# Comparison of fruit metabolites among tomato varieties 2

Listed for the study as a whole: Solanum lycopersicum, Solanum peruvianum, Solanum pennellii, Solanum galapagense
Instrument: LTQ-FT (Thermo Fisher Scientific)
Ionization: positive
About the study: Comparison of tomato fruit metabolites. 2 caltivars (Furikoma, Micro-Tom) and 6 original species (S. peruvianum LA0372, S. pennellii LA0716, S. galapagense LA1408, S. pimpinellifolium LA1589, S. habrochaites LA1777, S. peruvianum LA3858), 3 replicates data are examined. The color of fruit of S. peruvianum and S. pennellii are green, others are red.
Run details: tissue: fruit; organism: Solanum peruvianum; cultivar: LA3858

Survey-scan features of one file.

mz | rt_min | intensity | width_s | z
810.380 | 0.16 | 4.5e4 | 31 | -
810.847 | 0.19 | 4.1e3 | 9 | -
1080.561 | 0.21 | 7.8e3 | 6 | -
236.184 | 0.29 | 3.2e4 | 12 | -
810.969 | 0.29 | 4.1e3 | 12 | -
1217.508 | 0.31 | 5.4e3 | 21 | -
376.039 | 0.39 | 5.4e4 | 55 | -
267.952 | 0.39 | 4.7e4 | 8 | -
810.936 | 0.39 | 2.6e4 | 20 | -
553.252 | 0.42 | 8.4e3 | 11 | -
540.938 | 0.42 | 5.2e3 | 17 | -
1361.267 | 0.49 | 1.2e4 | 31 | -
625.280 | 0.52 | 8.4e3 | 43 | -
1219.581 | 0.52 | 7.9e3 | 14 | -
377.043 | 0.54 | 8.2e3 | 31 | -
812.921 | 0.54 | 6.0e3 | 14 | -
380.028 | 0.57 | 4.5e3 | 21 | -
1218.515 | 0.57 | 4.3e3 | 9 | -
415.450 | 0.65 | 1.0e4 | 45 | -
378.031 | 0.65 | 8.3e3 | 29 | -
1125.693 | 0.65 | 7.1e3 | 15 | -
309.988 | 0.65 | 4.0e3 | 18 | -
579.271 | 0.67 | 7.3e3 | 15 | -
236.184 | 0.70 | 3.6e4 | 25 | -
267.951 | 0.75 | 5.1e4 | 15 | -
821.412 | 0.78 | 6.9e3 | 26 | -
843.458 | 0.78 | 6.4e3 | 11 | -
609.292 | 0.80 | 6.2e4 | 18 | -
810.938 | 0.80 | 2.4e4 | 28 | -
415.200 | 0.85 | 1.5e4 | 34 | -
811.383 | 0.88 | 9.9e3 | 11 | -
265.954 | 0.90 | 5.2e4 | 25 | -
311.002 | 0.90 | 5.0e4 | 25 | -
610.263 | 0.90 | 1.1e4 | 12 | -
376.035 | 0.90 | 8.8e3 | 6 | -
607.270 | 0.90 | 6.1e3 | 14 | -
1219.579 | 0.93 | 6.6e3 | 17 | -
570.330 | 0.95 | 1.8e4 | 11 | -
810.379 | 0.95 | 1.8e4 | 12 | -
810.973 | 0.95 | 4.5e3 | 11 | -
540.603 | 0.95 | 3.4e3 | 20 | -
1125.695 | 0.98 | 8.5e3 | 34 | -
310.006 | 0.98 | 4.3e3 | 11 | -
267.952 | 1.06 | 4.5e4 | 9 | -
821.915 | 1.06 | 7.1e3 | 22 | -
811.438 | 1.08 | 1.2e4 | 9 | -
1123.641 | 1.08 | 7.4e3 | 35 | -
811.889 | 1.08 | 6.7e3 | 12 | -
312.006 | 1.08 | 3.0e3 | 15 | -
553.264 | 1.11 | 3.3e4 | 48 | -
610.245 | 1.13 | 3.2e3 | 11 | -
266.958 | 1.16 | 6.1e3 | 23 | -
311.002 | 1.19 | 4.7e4 | 23 | -
1119.738 | 1.19 | 7.8e3 | 9 | -
378.031 | 1.19 | 7.3e3 | 22 | -
310.029 | 1.19 | 2.9e3 | 14 | -
811.903 | 1.21 | 1.3e4 | 26 | -
641.273 | 1.21 | 6.7e3 | 15 | -
610.319 | 1.21 | 4.0e3 | 28 | -
236.184 | 1.24 | 3.3e4 | 35 | -
235.183 | 1.26 | 1.8e4 | 9 | -
829.374 | 1.26 | 3.4e3 | 17 | -
1361.283 | 1.32 | 9.4e3 | 12 | 2
810.382 | 1.34 | 5.2e4 | 8 | 1
376.039 | 1.34 | 5.1e4 | 29 | 1
311.992 | 1.34 | 1.9e4 | 8 | -
1361.264 | 1.34 | 1.3e4 | 32 | -
1217.512 | 1.34 | 6.9e3 | 14 | -
265.951 | 1.34 | 6.3e3 | 15 | -
312.999 | 1.37 | 1.8e4 | 15 | -
610.262 | 1.42 | 8.9e3 | 12 | -
308.978 | 1.42 | 4.6e3 | 12 | -
269.948 | 1.47 | 1.9e4 | 89 | -
810.847 | 1.47 | 8.1e3 | 32 | -
570.314 | 1.47 | 6.1e3 | 17 | -
235.178 | 1.49 | 2.7e4 | 21 | -
1219.578 | 1.49 | 1.1e4 | 17 | -
1080.556 | 1.49 | 1.1e4 | 11 | -
811.452 | 1.52 | 6.0e3 | 9 | -
376.041 | 1.54 | 5.3e4 | 9 | -
1080.891 | 1.54 | 7.7e3 | 31 | -
1140.660 | 1.62 | 1.3e4 | 17 | -
610.244 | 1.62 | 4.4e3 | 11 | -
835.418 | 1.67 | 6.2e3 | 14 | -
1217.511 | 1.67 | 6.0e3 | 21 | -
821.405 | 1.70 | 7.5e3 | 21 | 2
810.434 | 1.72 | 3.1e4 | 14 | 1
1219.568 | 1.72 | 7.3e3 | 12 | -
265.954 | 1.75 | 8.8e4 | 20 | 1
378.036 | 1.75 | 8.0e4 | 46 | -
540.615 | 1.75 | 7.4e4 | 6 | 3
376.039 | 1.75 | 7.2e4 | 58 | -
570.328 | 1.75 | 5.6e4 | 6 | -
812.425 | 1.75 | 4.7e4 | 18 | -
553.266 | 1.75 | 4.0e4 | 28 | 3
415.199 | 1.75 | 2.9e4 | 8 | -
834.916 | 1.75 | 2.4e4 | 8 | -
415.450 | 1.75 | 2.4e4 | 8 | -
380.033 | 1.75 | 2.0e4 | 89 | -
553.253 | 1.75 | 1.6e4 | 8 | 3
1115.072 | 1.75 | 1.6e4 | 34 | 2
1361.766 | 1.75 | 1.4e4 | 23 | -
611.278 | 1.75 | 1.4e4 | 98 | -
625.280 | 1.75 | 1.2e4 | 34 | -
378.032 | 1.75 | 1.1e4 | 35 | -
570.818 | 1.75 | 9.5e3 | 6 | -
309.001 | 1.75 | 8.6e3 | 11 | -
309.987 | 1.75 | 6.5e3 | 11 | -
1123.640 | 1.75 | 6.0e3 | 31 | -
378.036 | 1.77 | 5.2e4 | 11 | -
1125.692 | 1.77 | 9.6e3 | 32 | -
1119.740 | 1.77 | 8.8e3 | 26 | -
1217.577 | 1.88 | 1.7e4 | 21 | -
312.999 | 1.88 | 1.1e4 | 8 | -
376.034 | 1.93 | 8.0e3 | 21 | -
265.954 | 1.95 | 5.4e4 | 20 | -
610.315 | 1.95 | 4.3e3 | 14 | -
818.394 | 2.00 | 4.7e3 | 17 | -
829.368 | 2.00 | 4.0e3 | 12 | -
811.887 | 2.03 | 5.0e3 | 15 | -
312.001 | 2.03 | 4.7e3 | 18 | -
1139.669 | 2.05 | 9.2e3 | 21 | -
821.413 | 2.05 | 7.7e3 | 29 | -
553.601 | 2.08 | 2.1e4 | 21 | -
377.042 | 2.08 | 1.1e4 | 23 | -
267.951 | 2.18 | 6.8e4 | 144 | -
610.295 | 2.18 | 1.8e4 | 23 | -
379.039 | 2.18 | 9.6e3 | 55 | -
810.434 | 2.21 | 4.2e4 | 28 | 2
1115.060 | 2.23 | 1.7e4 | 64 | -
1361.268 | 2.23 | 1.6e4 | 49 | -
1139.658 | 2.23 | 1.6e4 | 75 | -
1119.734 | 2.23 | 8.9e3 | 21 | -
810.846 | 2.23 | 7.4e3 | 18 | -
553.588 | 2.23 | 7.1e3 | 25 | -
810.465 | 2.23 | 5.5e3 | 15 | -
236.184 | 2.28 | 3.7e4 | 23 | -
1102.665 | 2.28 | 1.1e4 | 24 | -
309.988 | 2.28 | 7.2e3 | 17 | -
265.954 | 2.31 | 6.2e4 | 18 | -
810.380 | 2.31 | 5.4e4 | 29 | 2
312.999 | 2.31 | 1.8e4 | 29 | -
415.199 | 2.31 | 1.6e4 | 66 | -
1114.557 | 2.31 | 1.3e4 | 34 | -
610.244 | 2.31 | 5.2e3 | 46 | -
1125.692 | 2.33 | 9.1e3 | 12 | -
818.394 | 2.44 | 5.8e3 | 12 | -
312.999 | 2.46 | 1.4e4 | 14 | -
1140.666 | 2.46 | 8.8e3 | 34 | -
811.883 | 2.46 | 6.5e3 | 14 | -
540.603 | 2.46 | 3.6e3 | 11 | -
821.414 | 2.49 | 5.2e3 | 12 | 2
1124.641 | 2.49 | 4.9e3 | 6 | -
1115.563 | 2.51 | 9.8e3 | 11 | -
311.002 | 2.54 | 5.4e4 | 38 | -
811.904 | 2.54 | 1.2e4 | 14 | -
1139.669 | 2.54 | 1.1e4 | 12 | -
811.439 | 2.54 | 8.3e3 | 28 | -
810.969 | 2.56 | 4.2e3 | 23 | -
236.184 | 2.59 | 3.3e4 | 25 | -
1080.896 | 2.62 | 7.5e3 | 14 | -
1123.642 | 2.62 | 6.0e3 | 41 | -
311.002 | 2.64 | 4.5e4 | 8 | -
819.922 | 2.64 | 6.0e3 | 31 | -
579.271 | 2.67 | 8.0e3 | 15 | -
810.847 | 2.67 | 7.1e3 | 29 | -
1101.626 | 2.67 | 4.7e3 | 17 | -
377.043 | 2.69 | 7.0e3 | 25 | -
812.924 | 2.72 | 9.0e3 | 17 | -
818.380 | 2.72 | 6.3e3 | 11 | -
378.036 | 2.77 | 5.4e4 | 26 | -
1080.559 | 2.80 | 5.9e3 | 11 | -
1495.805 | 2.82 | 8.1e3 | 14 | -
308.978 | 2.82 | 4.6e3 | 15 | -
821.408 | 2.85 | 5.3e3 | 15 | -
1119.736 | 2.87 | 8.0e3 | 9 | -
236.184 | 2.90 | 2.4e4 | 12 | -
810.466 | 2.92 | 5.2e3 | 43 | -
378.036 | 2.95 | 8.5e4 | 29 | -
818.418 | 2.95 | 8.1e4 | 90 | 2
265.954 | 2.95 | 7.0e4 | 11 | -
267.952 | 2.95 | 6.6e4 | 11 | -
540.615 | 2.95 | 3.8e4 | 14 | 3
829.895 | 2.95 | 2.7e4 | 29 | -
570.829 | 2.95 | 2.5e4 | 29 | -
415.201 | 2.95 | 2.2e4 | 12 | -
415.450 | 2.95 | 1.2e4 | 12 | -
1361.291 | 2.95 | 8.0e3 | 17 | -
625.279 | 2.95 | 7.5e3 | 32 | -
811.452 | 2.95 | 7.3e3 | 24 | -
553.253 | 3.00 | 1.1e4 | 43 | -
1362.271 | 3.00 | 8.8e3 | 12 | -
1114.565 | 3.02 | 1.3e4 | 43 | -
312.000 | 3.02 | 5.1e3 | 35 | -
266.958 | 3.08 | 6.0e3 | 18 | -
308.005 | 3.13 | 2.5e4 | 15 | -
308.008 | 3.13 | 5.7e3 | 21 | -
810.944 | 3.15 | 1.6e4 | 17 | -
540.949 | 3.15 | 1.5e4 | 23 | -
1114.575 | 3.15 | 1.1e4 | 14 | -
821.910 | 3.15 | 9.3e3 | 12 | -
1140.660 | 3.18 | 1.1e4 | 34 | -
821.412 | 3.23 | 8.9e3 | 45 | -
641.273 | 3.23 | 5.0e3 | 14 | -
553.587 | 3.25 | 5.8e3 | 23 | -
267.948 | 3.31 | 5.8e3 | 25 | -
310.998 | 3.31 | 5.7e3 | 11 | -
609.399 | 3.31 | 4.3e3 | 12 | -
313.993 | 3.33 | 1.6e4 | 129 | -
415.449 | 3.33 | 1.4e4 | 17 | -
377.042 | 3.33 | 9.0e3 | 17 | -
1495.813 | 3.33 | 8.0e3 | 11 | -
811.453 | 3.33 | 6.7e3 | 22 | -
310.008 | 3.33 | 5.4e3 | 11 | -
812.925 | 3.33 | 4.6e3 | 18 | -
235.175 | 3.33 | 3.0e3 | 14 | -
312.999 | 3.36 | 1.6e4 | 46 | -
810.435 | 3.41 | 2.9e4 | 12 | 1
380.033 | 3.41 | 1.8e4 | 39 | -
1080.891 | 3.43 | 5.5e3 | 17 | -
1219.573 | 3.49 | 6.0e3 | 15 | -
818.394 | 3.49 | 4.0e3 | 14 | -
307.991 | 3.49 | 3.4e3 | 31 | -
1217.506 | 3.51 | 3.8e3 | 17 | -
1080.562 | 3.54 | 5.9e3 | 12 | -
310.006 | 3.54 | 4.1e3 | 8 | -
821.914 | 3.64 | 9.3e3 | 25 | -
843.458 | 3.64 | 6.1e3 | 25 | -
611.278 | 3.67 | 8.9e3 | 21 | -
810.969 | 3.67 | 5.2e3 | 15 | -
625.279 | 3.72 | 1.0e4 | 26 | -
1114.552 | 3.72 | 9.7e3 | 15 | -
378.031 | 3.72 | 9.1e3 | 31 | -
811.884 | 3.72 | 4.6e3 | 15 | -
267.948 | 3.72 | 4.6e3 | 14 | -
1495.799 | 3.77 | 8.1e3 | 20 | -
1360.767 | 3.79 | 8.6e3 | 26 | -
310.998 | 3.79 | 7.0e3 | 26 | -
267.954 | 3.79 | 5.3e3 | 17 | -
818.896 | 3.79 | 4.8e3 | 14 | -
1101.625 | 3.79 | 3.6e3 | 8 | -
311.002 | 3.82 | 4.6e4 | 20 | -
810.848 | 3.82 | 6.5e3 | 32 | -
307.991 | 3.82 | 4.0e3 | 17 | -
818.394 | 3.84 | 1.1e4 | 23 | -
308.978 | 3.84 | 3.8e3 | 21 | -
1123.642 | 3.87 | 6.2e3 | 21 | -
821.909 | 3.87 | 5.1e3 | 9 | -
236.184 | 3.90 | 3.0e4 | 9 | -
309.987 | 3.90 | 5.5e3 | 15 | -
610.295 | 3.92 | 1.9e4 | 23 | -
1125.690 | 3.92 | 8.4e3 | 28 | -
378.036 | 3.97 | 5.5e4 | 48 | -
267.948 | 3.97 | 4.5e3 | 12 | -
1103.711 | 4.00 | 1.6e4 | 106 | -
1080.558 | 4.00 | 7.0e3 | 34 | -
1217.562 | 4.02 | 3.5e4 | 26 | -
553.932 | 4.02 | 1.5e4 | 26 | -
1118.729 | 4.02 | 1.5e4 | 14 | 1
1124.650 | 4.02 | 6.8e3 | 12 | -
307.980 | 4.02 | 3.2e3 | 17 | -
812.923 | 4.05 | 6.5e3 | 19 | -
810.469 | 4.08 | 4.5e3 | 11 | -
810.434 | 4.10 | 3.0e4 | 31 | -
553.588 | 4.10 | 9.1e3 | 19 | -
1219.577 | 4.10 | 7.2e3 | 15 | -
1217.509 | 4.10 | 4.8e3 | 31 | -
611.276 | 4.15 | 9.0e3 | 9 | -
553.266 | 4.20 | 2.6e4 | 12 | -
611.277 | 4.26 | 7.6e3 | 9 | -
579.271 | 4.28 | 6.2e3 | 12 | -
570.316 | 4.33 | 7.0e3 | 38 | -
811.438 | 4.41 | 1.6e4 | 38 | -
377.042 | 4.41 | 8.7e3 | 55 | -
810.468 | 4.41 | 4.4e3 | 11 | -
1101.706 | 4.43 | 6.7e4 | 228 | -
265.954 | 4.43 | 5.5e4 | 28 | -
1217.568 | 4.43 | 2.9e4 | 20 | -
380.033 | 4.43 | 1.5e4 | 14 | -
1114.563 | 4.43 | 1.5e4 | 21 | -
834.916 | 4.43 | 1.4e4 | 28 | -
553.588 | 4.43 | 1.2e4 | 12 | -
1361.769 | 4.43 | 8.4e3 | 21 | -
265.951 | 4.43 | 7.7e3 | 18 | -
1123.641 | 4.43 | 6.7e3 | 15 | 1
541.282 | 4.46 | 8.3e3 | 15 | -
843.458 | 4.46 | 8.1e3 | 18 | -
267.951 | 4.54 | 5.4e4 | 23 | -
818.919 | 4.54 | 5.4e4 | 105 | -
553.264 | 4.54 | 5.0e4 | 9 | -
1115.070 | 4.54 | 1.3e4 | 12 | -
553.936 | 4.54 | 1.2e4 | 18 | -
810.135 | 4.54 | 4.9e3 | 21 | -
821.914 | 4.61 | 9.8e3 | 36 | -
553.601 | 4.64 | 2.4e4 | 21 | -
265.955 | 4.69 | 4.6e4 | 7 | -
1219.578 | 4.72 | 8.4e3 | 17 | -
811.453 | 4.72 | 6.5e3 | 20 | -
1217.575 | 4.75 | 2.0e4 | 21 | -
610.323 | 4.75 | 4.0e3 | 10 | -
625.280 | 4.77 | 9.6e3 | 22 | -
1119.736 | 4.77 | 8.6e3 | 42 | -
1217.508 | 4.77 | 7.9e3 | 21 | -
377.042 | 4.77 | 6.9e3 | 29 | -
1114.511 | 4.85 | 3.8e3 | 11 | -
1115.566 | 4.88 | 1.2e4 | 54 | -
1361.771 | 4.88 | 9.5e3 | 13 | -
379.040 | 4.88 | 8.5e3 | 49 | -
810.345 | 4.88 | 8.0e3 | 20 | -
1360.772 | 4.88 | 6.9e3 | 13 | -
415.199 | 4.91 | 1.6e4 | 23 | -
1219.577 | 4.94 | 9.4e3 | 10 | -
553.601 | 5.02 | 2.1e4 | 16 | -
265.954 | 5.07 | 4.6e4 | 18 | -
610.316 | 5.07 | 4.1e3 | 16 | -
267.951 | 5.10 | 6.3e4 | 34 | -
378.036 | 5.10 | 6.2e4 | 104 | -
810.436 | 5.10 | 4.4e4 | 21 | -
570.327 | 5.10 | 3.6e4 | 19 | -
540.948 | 5.10 | 3.0e4 | 6 | -
311.992 | 5.10 | 2.6e4 | 28 | -
380.034 | 5.10 | 2.1e4 | 40 | -
269.948 | 5.10 | 2.1e4 | 186 | -
313.993 | 5.10 | 1.8e4 | 50 | -
611.278 | 5.10 | 1.5e4 | 42 | -
609.242 | 5.10 | 1.5e4 | 23 | 1
541.283 | 5.10 | 1.2e4 | 6 | -
607.267 | 5.10 | 1.2e4 | 52 | -
612.292 | 5.10 | 1.1e4 | 49 | -
1362.272 | 5.10 | 1.0e4 | 18 | -
376.034 | 5.10 | 1.0e4 | 76 | -
1080.892 | 5.10 | 9.7e3 | 16 | -
812.924 | 5.10 | 9.1e3 | 18 | -
1102.665 | 5.10 | 8.8e3 | 56 | -
641.273 | 5.10 | 8.0e3 | 15 | -
818.897 | 5.10 | 7.3e3 | 11 | -
609.318 | 5.10 | 6.1e3 | 10 | -
312.000 | 5.10 | 5.4e3 | 8 | -
1114.566 | 5.12 | 1.2e4 | 45 | -
265.954 | 5.23 | 5.1e4 | 26 | -
415.449 | 5.26 | 1.8e4 | 29 | -
1140.663 | 5.26 | 1.2e4 | 15 | -
1124.646 | 5.26 | 4.2e3 | 18 | -
1101.662 | 5.29 | 1.2e4 | 24 | -
377.042 | 5.29 | 8.7e3 | 23 | -
810.847 | 5.29 | 8.3e3 | 39 | -
1360.770 | 5.29 | 6.5e3 | 18 | -
811.903 | 5.31 | 1.4e4 | 112 | -
378.031 | 5.31 | 9.2e3 | 31 | -
311.002 | 5.34 | 4.6e4 | 11 | -
1125.693 | 5.34 | 8.8e3 | 50 | -
1218.513 | 5.34 | 6.1e3 | 18 | -
266.958 | 5.34 | 5.8e3 | 11 | -
1495.797 | 5.37 | 6.3e3 | 15 | -
236.184 | 5.45 | 3.0e4 | 13 | -
810.939 | 5.45 | 1.5e4 | 18 | -
376.034 | 5.45 | 7.2e3 | 50 | -
811.456 | 5.45 | 5.2e3 | 24 | -
553.580 | 5.45 | 2.7e3 | 15 | -
1080.894 | 5.53 | 6.5e3 | 13 | -
309.001 | 5.53 | 5.8e3 | 52 | -
1218.510 | 5.59 | 4.7e3 | 8 | -
308.010 | 5.59 | 3.6e3 | 11 | -
1360.784 | 5.61 | 7.7e3 | 11 | -
818.396 | 5.61 | 4.9e3 | 42 | -
312.000 | 5.61 | 4.4e3 | 18 | -
571.330 | 5.67 | 6.7e3 | 11 | -
267.951 | 5.69 | 5.0e4 | 10 | -
378.042 | 5.69 | 3.5e3 | 13 | -
810.480 | 5.69 | 3.5e3 | 16 | -
265.954 | 5.72 | 5.4e4 | 10 | -
312.002 | 5.72 | 3.9e3 | 8 | -
810.434 | 5.77 | 3.4e4 | 13 | -
1217.567 | 5.77 | 2.9e4 | 78 | -
1114.555 | 5.77 | 1.8e4 | 11 | 2
1360.767 | 5.77 | 1.3e4 | 10 | -
1119.732 | 5.77 | 9.5e3 | 31 | -
810.847 | 5.77 | 7.1e3 | 20 | -
268.954 | 5.77 | 5.7e3 | 10 | -
548.272 | 5.77 | 5.6e3 | 13 | -
641.272 | 5.77 | 5.2e3 | 18 | -
307.991 | 5.77 | 4.9e3 | 31 | -
553.264 | 5.80 | 3.2e4 | 32 | -
415.199 | 5.80 | 1.4e4 | 31 | -
821.913 | 5.80 | 7.9e3 | 16 | -
311.001 | 5.85 | 4.4e4 | 19 | -
810.381 | 5.91 | 5.4e4 | 13 | -
267.951 | 5.91 | 4.9e4 | 21 | -
1495.798 | 5.91 | 1.0e4 | 13 | -
553.587 | 5.91 | 9.0e3 | 18 | -
1102.710 | 5.94 | 4.2e4 | 100 | -
553.599 | 5.94 | 2.7e4 | 39 | -
1139.659 | 5.94 | 1.6e4 | 29 | -
810.951 | 5.94 | 1.2e4 | 21 | -
1361.267 | 5.94 | 1.2e4 | 18 | 2
625.278 | 5.96 | 9.4e3 | 32 | -
1141.664 | 5.96 | 8.9e3 | 8 | -
1217.510 | 5.96 | 7.0e3 | 26 | -
609.241 | 6.02 | 1.0e4 | 37 | -
1080.558 | 6.02 | 8.5e3 | 15 | -
